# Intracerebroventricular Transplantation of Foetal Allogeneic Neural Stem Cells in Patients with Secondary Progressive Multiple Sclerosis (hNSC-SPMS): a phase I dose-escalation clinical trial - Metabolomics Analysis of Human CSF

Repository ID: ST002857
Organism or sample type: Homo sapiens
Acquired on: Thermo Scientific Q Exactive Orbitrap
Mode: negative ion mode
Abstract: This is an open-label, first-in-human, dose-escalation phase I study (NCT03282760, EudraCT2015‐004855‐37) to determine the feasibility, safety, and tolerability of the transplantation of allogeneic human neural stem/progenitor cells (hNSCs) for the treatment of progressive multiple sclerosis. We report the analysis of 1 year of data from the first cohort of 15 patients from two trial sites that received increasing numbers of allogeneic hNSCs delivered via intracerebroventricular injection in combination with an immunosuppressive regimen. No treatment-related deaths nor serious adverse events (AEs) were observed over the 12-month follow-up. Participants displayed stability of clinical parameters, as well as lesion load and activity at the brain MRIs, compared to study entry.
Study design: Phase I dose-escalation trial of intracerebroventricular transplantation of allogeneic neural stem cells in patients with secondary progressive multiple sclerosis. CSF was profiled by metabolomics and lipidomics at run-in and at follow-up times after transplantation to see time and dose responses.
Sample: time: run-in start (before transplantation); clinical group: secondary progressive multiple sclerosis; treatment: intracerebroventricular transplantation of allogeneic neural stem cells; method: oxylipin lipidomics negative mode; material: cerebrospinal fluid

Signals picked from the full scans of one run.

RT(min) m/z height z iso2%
0.61 656.8849 8.5e6 1 5
0.61 724.8724 6.8e6 1 -
0.61 180.9720 5.3e6 1 -
0.61 792.8599 4.8e6 - -
0.61 364.9372 7.6e5 - -
0.61 604.8714 6.9e5 - -
0.61 536.8838 6.0e5 - -
0.61 740.8465 4.9e5 - -
0.61 468.8961 4.0e5 - -
0.62 306.9190 6.6e6 - -
0.62 238.9313 5.8e6 - -
0.62 374.9063 3.3e6 - -
0.62 442.8937 2.8e6 - -
0.62 510.8810 2.7e6 - -
0.62 578.8686 2.1e6 - -
0.62 308.9161 2.0e6 - -
0.62 500.8525 1.9e6 - -
0.62 240.9284 1.9e6 - -
0.62 646.8562 1.2e6 - -
0.62 352.9120 1.1e6 - -
0.62 376.9034 9.8e5 - -
0.62 444.8906 9.7e5 - -
0.62 580.8655 6.6e5 - -
0.62 354.9089 4.5e5 - -
0.62 186.9286 4.0e5 - -
0.62 254.9167 3.8e5 - -
0.62 296.8901 4.9e6 1 64
0.62 170.9432 1.3e6 - -
0.62 550.7793 1.1e6 - -
0.62 424.8332 9.1e5 - -
0.62 422.8363 8.9e5 - -
0.62 284.9245 8.3e5 - -
0.62 548.7824 8.0e5 - -
0.62 610.7350 6.5e5 - -
0.62 676.7256 6.4e5 - -
0.62 552.7761 5.9e5 - -
0.62 300.8843 5.0e5 - -
0.62 342.8831 4.3e5 - -
0.62 172.9403 4.1e5 - -
0.62 344.8801 3.6e5 - -
0.62 426.8300 3.3e5 - -
0.63 102.9553 4.5e6 - -
0.63 228.9024 3.8e6 - -
0.63 230.8995 2.3e6 - -
0.63 104.9524 1.8e6 - -
0.63 356.8459 1.4e6 - -
0.63 354.8488 1.4e6 - -
0.63 216.9366 1.3e6 - -
0.63 482.7918 1.3e6 - -
0.63 540.7505 1.2e6 - -
0.63 598.7092 1.1e6 - -
0.63 608.7381 1.0e6 - -
0.63 480.7948 9.5e5 - -
0.63 600.7063 8.9e5 - -
0.63 542.7476 8.8e5 - -
0.63 538.7534 7.5e5 - -
0.63 666.6968 6.9e5 - -
0.63 596.7122 6.5e5 - -
0.63 606.7409 6.1e5 - -
0.63 484.7889 6.0e5 - -
0.63 218.9338 5.6e5 - -
0.63 668.6934 5.1e5 - -
0.63 274.8958 4.5e5 - -
0.63 358.8429 4.3e5 - -
0.63 232.8965 3.8e5 - -
0.63 602.7034 3.2e5 - -
0.64 286.8614 6.7e6 - -
0.64 288.8585 6.4e6 1 31
0.64 218.8735 3.9e6 - -
0.64 220.8705 3.7e6 - -
0.64 346.8170 1.9e6 - -
0.64 472.7630 1.8e6 - -
0.64 530.7215 1.5e6 - -
0.64 344.8199 1.4e6 - -
0.64 160.9143 1.4e6 - -
0.64 588.6803 1.4e6 - -
0.64 590.6774 1.3e6 - -
0.64 532.7186 1.2e6 - -
0.64 470.7660 1.1e6 - -
0.64 414.8044 1.1e6 - -
0.64 474.7600 1.1e6 - -
0.64 162.9114 9.2e5 - -
0.64 348.8140 8.5e5 - -
0.64 648.6362 8.3e5 - -
0.64 412.8074 7.9e5 - -
0.64 528.7244 7.3e5 - -
0.64 272.9588 7.3e5 1 24
0.64 656.6680 7.1e5 - -
0.64 646.6391 7.1e5 - -
0.64 592.6744 6.9e5 - -
0.64 658.6652 6.1e5 - -
0.64 586.6832 5.9e5 - -
0.64 534.7156 5.4e5 - -
0.64 650.6330 4.8e5 - -
0.64 416.8015 4.8e5 - -
0.64 476.7570 4.0e5 - -
0.64 716.6240 3.6e5 - -
0.64 340.9163 3.1e5 - -
0.64 278.8295 1.2e7 1 48
0.64 276.8325 9.3e6 1 -
0.64 462.7343 2.4e6 - -
0.64 179.0552 2.3e6 - -
0.64 580.6485 2.2e6 - -
0.64 522.6898 1.9e6 - -
0.64 520.6927 1.8e6 - -
0.64 464.7310 1.8e6 - -
0.64 578.6515 1.8e6 - -
0.64 148.9486 1.7e6 1 46
0.64 157.0107 1.4e6 - -
0.64 460.7373 1.3e6 - -
0.64 582.6455 1.3e6 - -
0.64 222.8676 1.3e6 - -
0.64 404.7755 1.3e6 - -
0.64 282.8237 1.2e6 - -
0.64 225.0611 1.2e6 - -
0.64 638.6073 9.5e5 - -
0.64 518.6955 8.5e5 - -
0.64 402.7785 7.8e5 - -
0.64 406.7725 7.6e5 - -
0.64 576.6542 7.5e5 - -
0.64 466.7281 7.4e5 - -
0.64 636.6104 7.3e5 - -
0.64 640.6044 6.7e5 - -
0.64 181.0708 6.2e5 - -
0.64 584.6425 5.3e5 - -
0.64 706.5949 5.2e5 - -
0.64 708.5919 4.3e5 - -
0.64 330.8876 4.2e5 - -
0.64 332.8846 3.9e5 - -
0.64 262.9300 3.8e5 - -
0.64 101.0229 3.4e5 - -
0.64 704.5985 3.3e5 - -
0.65 524.6868 9.4e5 - -
0.65 696.5660 5.5e5 - -
0.65 113.0230 4.4e5 - -
0.65 119.0336 3.4e5 - -
0.65 526.6837 3.3e5 - -
0.65 203.0038 3.3e5 - -
0.65 294.8035 3.2e5 - -
0.65 596.6221 3.1e5 - -
0.65 336.7883 2.7e6 - -
0.65 334.7912 1.7e6 - -
0.65 392.7499 9.1e5 - -
0.65 340.7822 5.6e5 - -
0.65 698.5629 4.3e5 - -
0.66 452.7054 3.7e6 - -
0.66 570.6196 3.1e6 - -
0.66 512.6609 3.0e6 - -
0.66 568.6225 2.4e6 - -
0.66 572.6167 2.3e6 - -
0.66 514.6579 2.0e6 - -
0.66 456.6996 1.9e6 - -
0.66 394.7466 1.8e6 - -
0.66 338.7851 1.6e6 - -
0.66 396.7437 1.4e6 - -
0.66 508.6666 1.0e6 - -
0.66 516.6549 7.8e5 - -
0.66 124.9901 5.7e5 - -
0.66 142.9140 5.1e5 - -
0.66 201.0377 5.1e5 - -
0.66 684.5417 4.8e5 - -
0.66 746.4939 3.5e5 - -
0.66 454.7025 3.5e6 - -
0.66 628.5783 1.3e6 1 89
0.66 574.6138 1.1e6 - -
0.66 632.5721 6.6e5 - -
0.66 458.6966 6.4e5 - -
0.66 398.7407 6.1e5 - -
0.66 205.0169 4.3e5 - -
0.66 576.6108 3.7e5 - -
0.66 494.8105 3.7e5 - -
0.66 526.6369 3.3e5 - -
0.66 588.5912 3.2e5 - -
0.67 146.9818 5.2e6 1 32
0.67 626.5813 9.2e5 - -
0.67 566.6253 8.6e5 - -
0.67 192.9752 4.7e5 - -
0.67 652.5440 4.1e5 - -
0.67 584.5962 3.7e5 - -
0.67 208.8446 8.9e6 - -
0.67 212.8387 5.6e6 - -
0.67 386.7151 4.1e6 - -
0.67 510.6638 2.7e6 - -
0.67 138.9197 2.7e6 1 77
0.67 450.7084 1.7e6 - -
0.67 578.5619 1.3e6 - -
0.67 571.1113 1.1e6 1 -
0.67 203.0199 1.0e6 - -
0.67 286.7719 9.8e5 - -
0.67 688.5344 7.9e5 - -
0.67 586.5935 4.5e5 - -
0.67 623.5642 4.4e5 1 69
0.67 468.6785 3.9e5 - -
0.67 653.5423 3.6e5 - -
0.67 646.1311 3.5e5 - -
0.68 268.8008 4.9e7 - -
0.68 270.7978 3.2e7 - -
0.68 266.8038 3.0e7 - -
0.68 210.8417 1.1e7 - -
0.68 272.7949 1.0e7 - -
0.68 328.7565 8.3e6 - -
0.68 444.6736 7.5e6 - -
0.68 562.5878 7.3e6 - -
0.68 442.6766 6.8e6 - -
0.68 500.6353 5.9e6 - -
0.68 154.8795 3.6e6 - -
0.68 128.8908 3.0e6 1 -
0.68 556.5967 2.0e6 - -
0.68 499.0896 1.4e6 1 21
0.68 686.5374 8.2e5 - -
0.68 580.5591 7.6e5 - -
0.68 462.6449 6.1e5 - -
0.68 238.9842 5.4e5 - -
0.68 690.5311 5.2e5 - -
0.68 470.6757 4.2e5 - -
0.68 378.8175 4.0e5 - -
0.68 400.6921 3.9e5 - -
0.68 528.6340 3.4e5 - -
0.68 655.5389 3.3e5 - -
0.68 654.5406 3.3e5 - -
0.68 152.8825 1.0e7 - -
0.68 324.7624 5.2e6 - -
0.68 330.7535 3.5e6 - -
0.68 566.5820 1.5e6 - -
0.68 284.7747 1.4e6 - -
0.68 574.5679 9.4e5 - -
0.68 332.7506 8.3e5 - -
0.68 282.7777 7.9e5 - -
0.68 390.7092 6.8e5 - -
0.68 682.4982 6.8e5 - -
0.68 766.4413 4.9e5 1 -
0.68 288.7691 3.6e5 - -
0.68 554.7660 3.3e5 - -
0.69 215.0322 3.2e7 1 33
0.69 150.8854 1.1e7 - -
0.69 326.7594 1.0e7 - -
0.69 560.5908 8.3e6 - -
0.69 502.6323 7.7e6 1 75
0.69 446.6707 5.0e6 - -
0.69 794.4228 4.7e6 1 76
0.69 384.7180 4.2e6 - -
0.69 564.5849 3.9e6 - -
0.69 792.4258 3.4e6 - -
0.69 130.8880 3.3e6 1 39
0.69 506.6262 2.7e6 - -
0.69 440.6795 2.7e6 - -
0.69 388.7122 2.3e6 - -
0.69 498.6382 2.0e6 - -
0.69 798.4164 1.9e6 - -
0.69 622.5436 1.8e6 1 44
0.69 274.7920 1.7e6 - -
0.69 790.4288 1.6e6 1 -
0.69 576.5649 1.4e6 - -
0.69 146.9693 1.1e6 1 43
0.69 649.5261 8.3e5 1 48
0.69 458.6507 8.1e5 - -
0.69 516.6092 7.9e5 - -
0.69 647.5291 7.1e5 - -
0.69 645.1303 6.2e5 - -
0.69 692.4818 4.1e5 - -
0.69 344.7305 4.1e5 - -
0.69 240.9815 4.0e5 - -
0.69 262.9003 4.0e5 - -
0.69 522.6004 4.0e5 - -
0.69 275.0538 3.9e5 - -
0.69 788.4319 3.8e5 - -
0.69 558.5937 5.7e6 - -
0.69 618.5496 3.3e6 1 101
0.69 678.5054 2.4e6 1 66
0.69 676.5083 2.2e6 1 -
0.69 448.6677 2.1e6 - -
0.69 616.5526 1.8e6 1 -
0.69 182.9462 1.1e6 - -
0.69 508.6234 9.4e5 - -
0.69 184.9434 9.3e5 - -
0.69 734.4671 9.0e5 1 -
0.69 460.6477 8.3e5 - -
0.69 589.5704 6.9e5 - -
0.69 591.5673 6.4e5 - -
0.69 199.0371 6.0e5 - -
0.69 450.6650 5.1e5 - -
0.69 636.5208 5.0e5 - -
0.69 764.4442 4.7e5 - -
0.69 156.8766 4.6e5 - -
0.69 342.7332 4.5e5 - -
0.69 634.5240 4.4e5 - -
0.69 647.1282 4.4e5 - -
0.69 694.4792 4.2e5 - -
0.69 496.7314 4.0e5 - -
0.69 740.4558 4.0e5 - -
0.69 646.5288 3.8e5 - -
0.69 732.4702 3.4e5 1 -
0.69 582.5560 3.3e5 - -
0.70 175.0238 3.5e6 1 -
0.70 497.0927 2.5e6 1 -
0.70 382.7210 1.7e6 - -
0.70 322.8558 1.4e6 - -
0.70 192.9877 1.2e6 - -
0.70 320.8587 1.1e6 - -
0.70 518.6061 9.2e5 - -
0.70 573.1086 7.3e5 - -
0.70 520.6032 7.3e5 - -
0.70 128.0340 7.1e5 - -
0.70 590.5685 6.6e5 - -
0.70 380.8144 6.4e5 - -
0.70 614.5556 5.3e5 - -
0.70 204.9409 4.7e5 - -
0.70 568.5793 4.4e5 - -
0.70 588.5713 4.1e5 - -
0.70 684.4947 3.7e5 1 97
0.70 402.6889 3.7e5 - -
0.70 498.7289 3.5e5 - -
0.70 438.7730 3.3e5 - -
0.70 194.9847 3.3e5 - -
0.70 627.5353 3.3e5 - -
0.70 167.0200 1.9e6 1 -
0.70 736.4641 1.2e6 1 76
0.70 674.5113 1.1e6 1 -
0.70 648.5270 7.8e5 - -
0.70 765.4434 5.3e5 - -
0.70 189.0396 5.0e5 - -
0.70 626.5380 4.7e5 - -
0.70 592.5656 4.5e5 1 31
0.70 382.8115 4.2e5 - -
0.70 264.8974 4.0e5 - -
0.70 793.4248 3.8e5 - -
0.70 185.9931 3.7e5 - -
0.70 206.9380 3.2e5 - -
0.71 135.0286 2.7e6 1 -
0.71 126.9037 1.6e6 - -
0.71 226.9959 1.4e6 1 35
0.71 103.0386 7.2e5 - -
0.71 142.9974 5.7e5 - -
0.71 129.0180 5.4e5 - -
0.71 173.0082 5.2e5 - -
0.71 436.8518 4.3e5 - -
0.71 707.4845 3.3e5 - -
0.71 111.0074 3.2e5 - -
0.71 269.0877 1.2e6 1 -
0.71 217.0475 6.1e5 - -
0.71 160.9976 4.6e5 - -
0.72 161.0445 5.8e5 - -
0.74 145.0607 2.6e6 - -
0.74 127.0500 3.8e5 - -
0.75 303.9209 6.7e5 - -
0.75 305.9180 4.2e5 - -
0.76 134.8934 4.1e6 - -
0.76 136.8904 1.3e6 - -
0.76 135.8935 4.6e5 - -
0.76 153.8675 3.2e6 - -
0.76 155.8645 2.0e6 - -
0.76 154.8677 4.0e5 - -
0.76 157.8616 3.3e5 - -
0.77 195.8103 4.6e7 - -
0.77 116.9272 1.7e6 - -
0.77 158.8457 4.0e5 - -
0.77 195.0503 3.6e5 - -
0.77 197.8072 5.6e7 1 48
0.77 201.8013 5.7e6 1 10
0.77 193.8149 2.7e6 - -
0.77 174.8386 2.2e6 - -
0.77 172.8415 2.1e6 - -
0.77 176.8357 6.9e5 - -
0.78 160.8410 6.6e6 1 93
0.79 164.8352 1.9e6 - -
0.79 163.8392 1.3e6 - -
0.79 165.8363 1.2e6 - -
0.79 196.8107 9.4e5 - -
0.79 146.8656 4.4e5 - -
0.79 144.8685 4.3e5 - -
0.79 308.0986 3.7e5 - -
0.80 164.8383 5.6e5 - -
0.80 167.8333 4.1e5 - -
0.80 162.8412 6.7e5 - -
0.81 234.8589 3.3e5 - -
0.81 279.9078 1.2e6 1 33
0.81 315.8844 5.1e5 1 61
0.82 177.8438 3.3e5 - -
0.82 179.8410 3.2e5 - -
0.83 205.8390 3.8e5 - -
0.83 207.8361 3.5e5 - -
0.84 125.8719 1.1e6 1 66
0.88 201.0376 3.1e6 1 -
0.88 191.0192 2.7e6 1 1
0.88 128.0342 1.3e6 1 -
0.88 231.9675 9.6e5 - -
0.88 355.9453 5.4e5 1 -
0.88 382.1008 5.4e5 1 -
0.88 213.8889 3.9e5 - -
0.88 178.9197 3.7e5 - -
0.88 189.0399 3.5e5 - -
0.88 103.0388 2.0e6 1 -
0.88 146.9821 1.9e6 1 31
0.88 215.0534 8.6e5 1 -
0.88 164.0709 7.3e5 1 -
0.88 203.0822 4.1e5 - -
0.88 270.9606 3.4e5 1 29
0.90 157.0110 4.9e5 - -
0.92 115.0389 7.7e5 1 -
0.95 117.0545 9.8e5 1 -
